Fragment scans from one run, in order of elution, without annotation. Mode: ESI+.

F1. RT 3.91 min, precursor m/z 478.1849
m/z 302.0439 I 20.83
m/z 303.0435 I 4.78
m/z 317.0645 I 100.00
m/z 318.0668 I 16.25

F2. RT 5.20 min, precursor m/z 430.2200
m/z 343.1182 I 3.61
m/z 352.1501 I 31.64
m/z 354.1657 I 13.18
m/z 428.2046 I 76.95
m/z 430.2180 I 100.00

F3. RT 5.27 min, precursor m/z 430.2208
m/z 352.1518 I 4.17
m/z 354.1676 I 21.74
m/z 355.1683 I 3.99
m/z 428.2028 I 8.07
m/z 430.2187 I 100.00

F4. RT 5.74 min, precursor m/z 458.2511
m/z 382.1991 I 20.57
m/z 383.2002 I 5.23
m/z 456.2401 I 3.11
m/z 458.2516 I 100.00

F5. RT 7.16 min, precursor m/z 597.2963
m/z 112.0742 I 38.62
m/z 184.0723 I 90.53
m/z 201.0533 I 60.35
m/z 227.0699 I 47.31
m/z 286.1443 I 82.42
m/z 312.1574 I 40.31
m/z 512.2073 I 51.56
m/z 594.2639 I 100.00
m/z 595.2708 I 34.50
m/z 597.2982 I 27.56

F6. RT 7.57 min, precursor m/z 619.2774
m/z 308.1242 I 32.62
m/z 334.1400 I 36.82
m/z 393.9674 I 22.35
m/z 413.9762 I 11.11
m/z 455.9859 I 17.49
m/z 475.9944 I 23.21
m/z 477.9870 I 30.69
m/z 540.0057 I 88.96
m/z 558.0179 I 35.86
m/z 619.2796 I 100.00

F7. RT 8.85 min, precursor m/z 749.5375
m/z 184.0722 I 28.64
m/z 747.6215 I 3.44
m/z 749.5370 I 100.00

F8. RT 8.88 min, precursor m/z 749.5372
m/z 184.0723 I 34.03
m/z 185.0766 I 4.80
m/z 747.6132 I 4.45
m/z 749.5394 I 100.00

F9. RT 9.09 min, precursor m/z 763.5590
m/z 184.0736 I 18.80
m/z 627.5242 I 3.09
m/z 763.5564 I 100.00

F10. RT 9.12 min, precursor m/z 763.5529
m/z 184.0720 I 23.22
m/z 365.0980 I 4.17
m/z 627.5292 I 4.44
m/z 763.5536 I 100.00

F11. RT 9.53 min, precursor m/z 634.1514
m/z 223.0623 I 11.64
m/z 224.0622 I 7.51
m/z 285.0094 I 6.81
m/z 288.0069 I 9.61
m/z 301.0634 I 12.09
m/z 356.0729 I 8.59
m/z 357.0729 I 13.17
m/z 358.0631 I 13.17
m/z 365.1072 I 6.55
m/z 634.1517 I 100.00

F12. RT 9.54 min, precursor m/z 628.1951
m/z 223.0612 I 53.37
m/z 225.0414 I 26.46
m/z 285.0061 I 45.80
m/z 286.0146 I 16.22
m/z 299.0611 I 67.68
m/z 300.0609 I 16.22
m/z 355.0700 I 100.00
m/z 356.0711 I 46.88
m/z 359.0287 I 30.05
m/z 371.1025 I 19.62

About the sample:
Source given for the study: food metagenome
Instrument: maXis
Sample: extract: ethanol-water (19:1); setting: solid material, frozen; method: C18 reverse phase UHPLC, ESI positive, Bruker maXis impact HD; material: Turkey_NFS
Study: GFOP - Food - Beverage - Data set 1
Accession: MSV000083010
